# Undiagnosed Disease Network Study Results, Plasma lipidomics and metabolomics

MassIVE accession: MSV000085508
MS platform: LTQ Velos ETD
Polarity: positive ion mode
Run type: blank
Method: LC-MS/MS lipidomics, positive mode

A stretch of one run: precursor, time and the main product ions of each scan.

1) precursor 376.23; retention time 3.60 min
strong (>30%): 99.0745 157.0301 341.2036 359.1830
medium (5-30%): 97.0574 101.1112 109.1456 111.0313 113.0918 115.1031 123.0992 141.0766 169.0782 299.0120 313.1905 316.1623 358.3307
weak (<5%): 331.2498

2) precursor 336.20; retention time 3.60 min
strong (>30%): 97.8638 115.0751 123.0801 131.0706 136.0978 171.8927 194.9515 204.1370 222.1488 275.9668 281.2966 296.0708 300.1831 318.2107 322.8787
medium (5-30%): 91.9654 134.9296 227.1672

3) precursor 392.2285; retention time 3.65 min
strong (>30%): 357.2056 374.2617 375.1594 392.2322
medium (5-30%): 97.0653 99.0504 111.1468 113.0523 123.1315 141.1626 149.1101 157.1322 262.2096 329.1835 332.1895 341.2226 356.2634 373.4555

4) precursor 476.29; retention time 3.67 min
strong (>30%): 459.3581
medium (5-30%): 112.9870 123.1174 157.1420 346.3020 399.2091 441.2379 457.4734 458.4800 476.2842
weak (<5%): 111.0834 137.1217 141.1376 169.1097 401.2338 413.2552 416.4049 425.2926

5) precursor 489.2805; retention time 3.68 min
strong (>30%): 471.2453 472.2634 480.8111
medium (5-30%): 255.1152 357.2249 359.1819 369.2068 377.1423 391.1087 401.2516 412.3079 429.3421 431.1493 443.3704 445.2629 453.3189 454.3029 483.2730

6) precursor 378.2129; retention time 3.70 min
strong (>30%): 97.1074 99.0691 101.0845 113.0705 115.0970 123.0619 141.0512 157.0635 248.2314 343.2506 360.1712 361.1563
medium (5-30%): 111.0580 131.1393 139.1190 142.1454 155.1503 301.0771

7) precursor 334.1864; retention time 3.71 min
strong (>30%): 316.2475 317.1157 334.1820
medium (5-30%): 97.0990 99.1168 101.0895 109.0383 113.0540 115.1192 131.0935 149.0439 157.1494 167.0082 169.1583 171.0222 183.0713 215.1247 299.1483

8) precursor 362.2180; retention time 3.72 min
strong (>30%): 345.1716
medium (5-30%): 97.0917 99.0977 101.1055 111.1195 113.1047 115.0927 141.1040 157.1302 215.2448 232.1877 302.1387 327.1809 344.1745
weak (<5%): 93.1064 181.1965 285.0895 317.2119

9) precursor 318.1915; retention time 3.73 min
strong (>30%): 157.0806 301.1674
medium (5-30%): 97.0684 99.0344 109.1065 115.1331 125.0882 169.1390 243.0895 283.1280 300.3347
weak (<5%): 95.1221 111.1166 127.1521 141.1211 155.1755 165.1534 203.1996

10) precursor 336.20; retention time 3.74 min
strong (>30%): 90.9845 97.0651 98.8847 101.0595 123.0797 131.0703 147.1203 152.9784 172.8567 214.0225 300.1886 304.9660 318.1702 318.2093 318.2487

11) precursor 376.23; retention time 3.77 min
strong (>30%): 99.0384 157.0209 341.1064 359.1813
medium (5-30%): 97.1213 111.1440 113.0555 115.1473 123.1113 169.1882 299.2333 358.3460
weak (<5%): 125.0846 171.1053 215.1311 301.2076 316.2052 331.1660

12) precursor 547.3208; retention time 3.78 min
strong (>30%): 529.4267 530.3088 547.3262
medium (5-30%): 255.2215 417.1714 433.1537 449.1491 459.2686 470.3155 473.2551 487.2845 489.2530 502.6940 503.5034 512.3813 528.6757 538.4626
weak (<5%): 501.3120

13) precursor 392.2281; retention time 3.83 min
strong (>30%): 99.0577 357.2792 374.3194 375.1492
medium (5-30%): 101.1046 111.0447 113.1194 115.0555 123.1261 127.0989 141.1078 149.0900 157.1410 169.0724 262.0928 280.2051 332.2579 373.4233

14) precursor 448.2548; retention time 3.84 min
strong (>30%): 169.0592 318.2047 413.2954 430.2097 431.3118
medium (5-30%): 99.1072 101.1025 109.0781 111.0600 112.9980 115.0733 123.1663 141.0589 157.0753 171.0137 204.1725 371.2195 397.3654

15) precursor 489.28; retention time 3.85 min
strong (>30%): 471.4323 472.3288 480.8772
medium (5-30%): 227.2423 269.1849 270.2038 316.3043 359.2980 391.1478 401.1537 425.4926 427.2943 429.2465 431.3006 453.2725 454.2238 457.3316 470.7931

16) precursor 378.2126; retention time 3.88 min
strong (>30%): 99.0582 113.1224 115.0281 141.1121 157.0495 248.2693 360.1969 361.2789
medium (5-30%): 95.0961 109.1175 111.0928 123.0776 137.0699 155.1845 171.1229 181.2006 318.1854 343.2350

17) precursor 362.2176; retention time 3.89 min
strong (>30%): 345.1662 362.2147
medium (5-30%): 97.0816 99.1240 101.0779 111.0889 113.0819 115.0098 157.1287 171.2179 232.2544 285.2750 299.1603 311.2097 317.3173 327.1702 344.2810
weak (<5%): 181.1922

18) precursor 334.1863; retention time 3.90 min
strong (>30%): 99.1099 101.1248 113.1141 149.1248 171.0947 274.1130 316.2982 317.2619
medium (5-30%): 109.0646 123.0847 141.1046 155.0734 157.1261 169.1638 204.1966 257.0182 288.3038 299.2569

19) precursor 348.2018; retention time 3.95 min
strong (>30%): 313.2842 330.2631 331.1977
medium (5-30%): 99.1326 113.1408 115.0163 125.0904 141.1471 169.1735 285.3052 288.0364 297.2772 302.1031
weak (<5%): 109.1105 153.0616 243.0733 304.2338 320.0029

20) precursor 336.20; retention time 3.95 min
strong (>30%): 97.0643 101.0598 113.0590 115.0763 123.0806 131.0707 222.1490 276.1655 318.2109 318.2394
medium (5-30%): 127.9560 318.1722

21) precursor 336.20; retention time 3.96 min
strong (>30%): 318.2235 319.1581
medium (5-30%): 101.0792 113.1264 115.0824 123.1574 164.2130 193.9813 206.1730 210.2014 218.1483 222.2376 248.3065 276.2539 278.1651 290.2165 300.2689 301.2544

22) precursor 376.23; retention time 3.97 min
strong (>30%): 99.0586 157.0276 341.1400 359.1870
medium (5-30%): 97.1060 109.1094 111.0618 113.0339 114.9560 123.1350 141.1393 155.1664 169.0632 171.1181 246.2133 299.0492 313.2690 316.3273

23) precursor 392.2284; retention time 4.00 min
strong (>30%): 357.2257 374.3914 375.2237
medium (5-30%): 97.0821 99.0686 111.1468 113.1523 115.1144 123.1301 125.1437 127.0894 157.0937 169.1573 262.2258 329.2364 332.2632 334.3102 341.2478

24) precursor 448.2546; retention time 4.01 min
strong (>30%): 169.0308 318.1782 413.1844 430.4253 431.2107
medium (5-30%): 97.0785 99.0416 109.1004 111.0845 113.0417 114.9633 123.1326 141.1286 157.0384 204.1733 371.2205 403.2840 429.6935

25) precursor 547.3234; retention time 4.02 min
strong (>30%): 417.2310 512.3176 528.7183 529.4836 530.3514
medium (5-30%): 300.9521 433.3214 447.2980 449.0790 459.3035 471.3175 473.2977 485.3163 487.2511 489.3080 501.3116 503.3642 511.2832

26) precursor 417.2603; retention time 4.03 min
strong (>30%): 401.1579
medium (5-30%): 96.9990 99.0035 111.0861 113.0232 123.1322 139.0408 157.0873 341.1856 343.1552 355.2048 373.1880 383.1509 400.0470
weak (<5%): 101.0385 153.1140 358.0696 382.2722

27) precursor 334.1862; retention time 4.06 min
strong (>30%): 316.2448 317.1382 334.1911
medium (5-30%): 97.0361 99.0628 101.0080 111.0439 113.1031 115.0342 149.0427 155.1956 157.1056 167.1504 169.0614 170.9862 204.1487 257.2051 299.1613

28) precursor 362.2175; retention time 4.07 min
strong (>30%): 345.1448
medium (5-30%): 97.1364 99.0292 101.1409 111.1234 113.0749 115.1186 123.0062 141.0753 157.0966 181.2288 215.1848 232.1007 299.2576 302.2074 317.1860 327.1138 344.1470

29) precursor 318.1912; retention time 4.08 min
strong (>30%): 157.0486 301.1327
medium (5-30%): 97.0460 99.0978 101.0519 111.0744 113.0865 115.0815 125.1044 169.0838 243.1210 283.1162 300.2095
weak (<5%): 95.1334 123.0758 137.1415 141.0983 165.0876

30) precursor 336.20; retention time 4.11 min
strong (>30%): 97.0647 101.0598 102.0031 115.0761 123.0809 131.0698 159.7979 164.1076 198.2125 204.1382 211.9096 222.1478 318.1715 318.2091 318.2423

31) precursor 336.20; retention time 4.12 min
strong (>30%): 318.2030 319.2231
medium (5-30%): 99.1017 113.0404 115.1514 123.1548 131.0507 222.1686 248.2242 276.1639 278.1872 291.3536 300.3115 301.2911
weak (<5%): 111.1211 249.1602 269.2498 292.3447

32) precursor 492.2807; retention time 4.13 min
strong (>30%): 362.2193 432.3302 457.2476 474.5562 475.3226
medium (5-30%): 111.1286 113.0427 115.1265 123.1191 141.0741 157.0522 248.2042 415.3455 425.2641 447.3541 456.0998 473.4576 483.6570

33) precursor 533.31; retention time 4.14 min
strong (>30%): 403.3014 473.2536 475.2048 498.3637 515.4278 516.3159 524.9279
medium (5-30%): 343.1630 360.2856 375.1934 435.2740 445.2474 456.3179 474.1562 487.4563 489.4256 497.4529 514.7818

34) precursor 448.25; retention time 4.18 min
strong (>30%): 431.2713
medium (5-30%): 97.0454 109.0965 111.0950 113.0763 115.0583 123.0733 141.1468 157.0905 169.1617 187.1405 204.2452 318.1174 371.3240 381.2932 397.1714 413.3064 430.3789

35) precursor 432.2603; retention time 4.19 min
strong (>30%): 415.1957
medium (5-30%): 113.0484 123.1446 302.2089 355.1180 381.1622 397.1914 414.1509 432.2610
weak (<5%): 99.0305 111.0532 125.0914 153.0636 157.1071 171.1188 227.0750 369.2953 415.7986

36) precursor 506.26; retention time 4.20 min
strong (>30%): 471.2679 488.3759 489.2491
medium (5-30%): 111.1020 113.0771 123.1187 137.0860 141.0858 157.0782 169.1076 171.1526 376.2341 431.2626 443.3361 446.2615 455.3607 470.3642 487.3488

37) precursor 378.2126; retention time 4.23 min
strong (>30%): 97.1013 99.0735 111.1096 115.0716 157.0897 248.2137 360.2294 361.1676
medium (5-30%): 85.0984 95.0770 109.0524 123.0145 141.1432 142.1515 155.1022 243.1878 318.1682 343.2249

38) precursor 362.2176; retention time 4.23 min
strong (>30%): 345.2251
medium (5-30%): 97.1091 98.9994 101.1090 111.1414 113.0764 115.1072 123.1137 157.1233 181.1236 232.1930 285.1898 327.0639 344.3222
weak (<5%): 155.1416 295.1593 302.1596 311.1242

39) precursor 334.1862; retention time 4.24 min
strong (>30%): 171.1188 316.3132 317.2381
medium (5-30%): 99.0302 111.0667 113.1274 115.1508 123.1625 149.1193 157.1619 167.1101 169.0832 204.2126 215.2576 257.1865 274.2863 299.1100 306.2279

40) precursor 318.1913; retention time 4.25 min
strong (>30%): 157.1456 301.1908
medium (5-30%): 97.1244 99.0323 101.1119 109.0771 113.0568 115.1468 169.1666 243.1484 283.0995 300.2975
weak (<5%): 123.0810 125.1290 127.0992 143.0346 155.1040 183.1968

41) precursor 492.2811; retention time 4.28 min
strong (>30%): 362.2209 432.1876 457.2582 474.4473 475.2657
medium (5-30%): 99.0767 113.0383 123.0339 125.1490 141.1064 157.0280 215.1271 248.1193 345.1414 425.3113 441.2347 473.4875 483.5706

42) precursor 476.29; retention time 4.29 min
strong (>30%): 459.2524
medium (5-30%): 99.0894 113.0118 123.0555 157.0782 346.2431 399.2833 441.0863 457.3189 458.4160 476.2851
weak (<5%): 110.9768 139.0851 151.1156 169.1560 181.1267 401.2251 425.2209

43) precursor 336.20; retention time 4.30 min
strong (>30%): 318.1953 319.1340
medium (5-30%): 99.0883 101.0799 111.0555 113.1530 115.1414 123.0714 131.0829 162.1447 204.2173 222.0125 248.2040 276.1908 278.1093 290.2552 294.2302 301.1839

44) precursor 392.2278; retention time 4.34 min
strong (>30%): 99.1038 157.0957 357.2067 374.2901 375.1898
medium (5-30%): 97.1048 113.1045 115.0696 123.1271 127.0939 169.1567 280.2176 329.3261 332.2506 334.2359 341.2262 356.2927 373.2699

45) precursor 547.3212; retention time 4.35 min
strong (>30%): 417.4080 529.5286 530.4089
medium (5-30%): 255.2170 343.2600 427.2295 447.2402 449.2221 459.1818 470.3807 487.3698 489.4801 501.3516 503.3768 512.3834 515.4575 528.8365 539.0383

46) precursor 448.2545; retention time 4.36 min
strong (>30%): 318.2499 430.3610 431.2519
medium (5-30%): 97.0668 99.0727 109.1422 113.1295 115.1076 123.0744 125.1569 141.1440 157.0955 169.1285 187.1649 204.1629 371.3030 381.3640 413.2398

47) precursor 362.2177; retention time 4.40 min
strong (>30%): 345.1985
medium (5-30%): 97.0774 99.0615 101.0626 111.0809 113.1034 115.0676 123.1079 157.0788 215.1295 327.1642 344.3577
weak (<5%): 85.1133 109.1361 171.1828 295.1759 302.2825 317.2106

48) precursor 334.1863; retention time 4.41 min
strong (>30%): 97.0795 101.0920 171.1370 316.1864 317.1476
medium (5-30%): 109.1456 113.0261 115.1214 131.1275 139.0644 141.1691 149.1509 155.1133 157.1340 169.0842 257.1901 274.2766 299.1717

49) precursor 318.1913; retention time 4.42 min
strong (>30%): 157.0096 301.1547
medium (5-30%): 97.0919 99.0116 101.0515 109.1126 113.0653 115.0418 127.0450 169.1060 243.0162 283.2308 300.2968
weak (<5%): 95.0942 111.0362 141.0704 155.1530 183.0844

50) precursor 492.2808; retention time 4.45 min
strong (>30%): 123.1523 362.2591 432.3158 457.2547 473.8485 475.2807
medium (5-30%): 113.0858 125.1275 139.0908 157.1331 171.1788 248.2091 319.1619 345.3081 429.3810 434.4451 456.4025 483.6502

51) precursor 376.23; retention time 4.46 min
strong (>30%): 99.0311 157.0646 341.2724 359.1783
medium (5-30%): 97.1211 109.1161 111.0559 113.1383 115.1080 123.1470 169.1216 299.2191 301.1563 316.1839 358.2918
weak (<5%): 153.0994 246.1209 325.2599

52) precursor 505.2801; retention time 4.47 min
strong (>30%): 157.0443 376.3125 471.2812 489.3929
medium (5-30%): 111.0789 113.0746 115.1559 123.1075 125.1414 139.1351 141.1580 169.1661 171.0099 333.2369 431.3068 443.3310 446.3623 455.3548

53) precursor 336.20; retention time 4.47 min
strong (>30%): 97.0643 101.0600 112.1478 113.0170 115.0751 123.0805 128.8628 131.0702 136.9008 162.1281 164.1075 313.7864 318.2083 318.2493
medium (5-30%): 93.9362

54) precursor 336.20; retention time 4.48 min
strong (>30%): 318.2023 319.1779
medium (5-30%): 97.0468 101.1027 109.1006 115.1399 123.1618 131.0397 164.1347 222.0152 248.2654 274.2546 276.2129 277.1913 278.1329 285.2417 290.3017 300.2895

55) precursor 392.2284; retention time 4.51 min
strong (>30%): 97.0490 99.0308 113.0477 357.2936 374.3940 375.2165
medium (5-30%): 95.1005 109.0601 115.1056 123.1121 127.0589 157.1096 169.1322 171.1197 262.1669 329.1510 332.1718 341.2793

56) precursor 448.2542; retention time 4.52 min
strong (>30%): 318.2102 413.3178 430.1979 431.2387
medium (5-30%): 99.0308 109.0880 111.1430 113.0505 115.1240 123.0856 125.1589 141.1005 157.0820 169.0726 187.0944 204.1786 301.2372 371.2319

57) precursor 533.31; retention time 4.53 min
strong (>30%): 403.2490 473.2347 475.0403 498.3270 515.2446 516.2650 524.9010
medium (5-30%): 289.2431 329.2013 415.1499 419.3505 445.2697 456.2727 457.3386 473.9660 487.3489 489.3748 497.3624

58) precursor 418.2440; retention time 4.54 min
strong (>30%): 401.2603 402.2460
medium (5-30%): 255.2106 269.1410 275.2697 289.1828 319.2534 321.1217 331.2749 359.2666 361.2473 363.2162 373.2669 374.4272 375.2353 383.2479 384.2693 391.3909

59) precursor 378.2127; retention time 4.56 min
strong (>30%): 95.0732 97.1158 99.1273 101.0599 111.0418 113.1003 115.1000 123.1158 141.1282 157.1543 248.1946 343.0113 360.0359 361.1345
medium (5-30%): 142.1581 155.1340 231.1665 336.0861

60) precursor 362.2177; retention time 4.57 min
strong (>30%): 345.1797
medium (5-30%): 95.1099 97.1198 99.0757 111.1117 113.1229 115.0291 123.1455 157.1012 215.1911 285.3016 326.9581 344.1570
weak (<5%): 121.1237 141.1013 163.1570 232.2371 255.2682

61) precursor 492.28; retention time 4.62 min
strong (>30%): 362.2750 432.2416 457.2371 474.4289 475.3021
medium (5-30%): 111.0292 113.0465 115.0659 123.0695 131.0584 141.0716 157.1198 215.0910 248.1917 345.1673 441.3708 456.4668 473.3629

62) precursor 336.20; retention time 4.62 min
strong (>30%): 97.0646 99.0439 101.0594 123.0817 131.0710 138.0924 164.1070 210.7853 222.1507 267.1663 318.2078
medium (5-30%): 103.9301 176.1137

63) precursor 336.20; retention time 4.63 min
strong (>30%): 318.2070 319.2007
medium (5-30%): 99.1292 123.1279 157.0989 178.1609 180.1493 189.2178 222.2254 224.1910 248.2263 276.1684 278.2491 290.2505 300.2841 301.0940
weak (<5%): 113.1545 269.2221

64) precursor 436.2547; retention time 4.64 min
strong (>30%): 99.1118 157.1279 401.2635 418.3623 419.3278
medium (5-30%): 101.0481 109.1376 113.1301 115.0538 125.1666 141.1540 306.2759 373.4293 375.2675 376.3422 377.4047 400.2895 417.4484

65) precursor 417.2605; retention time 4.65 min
strong (>30%): 401.2555
medium (5-30%): 99.1263 111.0396 113.1487 123.0745 157.1019 341.1360 355.2337 358.2628 383.1052 399.2963 400.3652
weak (<5%): 125.0904 137.0675 139.1367 179.1194 288.2215 373.2645

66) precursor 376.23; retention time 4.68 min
strong (>30%): 99.0592 156.9995 341.1626 359.2201
medium (5-30%): 97.0609 111.0918 113.0443 115.0591 123.1161 169.1670 171.0487 299.1896 316.1984
weak (<5%): 101.0699 141.1677 229.1448 246.1753 317.2165

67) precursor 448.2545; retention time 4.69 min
strong (>30%): 430.3483 431.2235
medium (5-30%): 97.0891 99.0924 109.0702 111.0536 113.0465 115.0731 123.0893 141.1847 157.0435 169.1908 187.0703 204.1127 318.1985 371.2237 403.3081 413.2596

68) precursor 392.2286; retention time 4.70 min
strong (>30%): 357.2406 374.3014 375.1993
medium (5-30%): 97.0694 99.0685 109.1365 111.1230 113.0528 115.0849 123.1471 127.1360 141.1367 157.0488 262.2556 329.2309 332.3644 334.2742 356.2400

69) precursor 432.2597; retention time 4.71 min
strong (>30%): 415.2012
medium (5-30%): 99.0247 113.0950 123.1325 302.1812 381.2838 397.2058 414.4081
weak (<5%): 97.0172 111.0274 125.1247 127.1113 153.1090 157.1072 171.0672 321.0355 355.1464 387.3102

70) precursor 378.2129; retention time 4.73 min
strong (>30%): 97.0561 99.0130 113.1375 115.0552 157.0249 248.1516 343.1292 360.2525 361.1729
medium (5-30%): 95.0771 137.0863 151.1578 159.1864 171.0913 231.1481 234.1085 318.1723 320.2135

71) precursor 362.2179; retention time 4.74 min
strong (>30%): 345.1513 362.2174
medium (5-30%): 97.1335 99.0569 101.0130 111.1125 113.0130 115.1039 123.1057 157.1554 181.1726 214.9561 232.1635 285.1389 295.2451 317.2371 327.2981 344.2332

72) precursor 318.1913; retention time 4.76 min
strong (>30%): 157.0437 301.1285
medium (5-30%): 97.1131 99.0182 101.0791 113.0357 114.9629 169.0809 242.9965 283.1386 300.0965
weak (<5%): 109.1324 123.0867 125.0327 127.0569 141.0574 155.1752 165.1503

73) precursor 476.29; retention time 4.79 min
strong (>30%): 459.2741
medium (5-30%): 99.0886 113.0356 123.0830 157.1512 181.1697 215.2096 346.2299 399.3070 441.2449 457.4561 458.4436
weak (<5%): 115.0693 169.1418 171.1287 401.2299 425.4142 431.3533

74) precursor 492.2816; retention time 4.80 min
strong (>30%): 362.2033 432.3508 457.2350 474.3505 475.2883
medium (5-30%): 111.0740 113.0517 115.0603 123.1437 131.1010 141.0638 157.0397 248.1334 415.3287 417.1310 425.3338 434.3230 473.4897
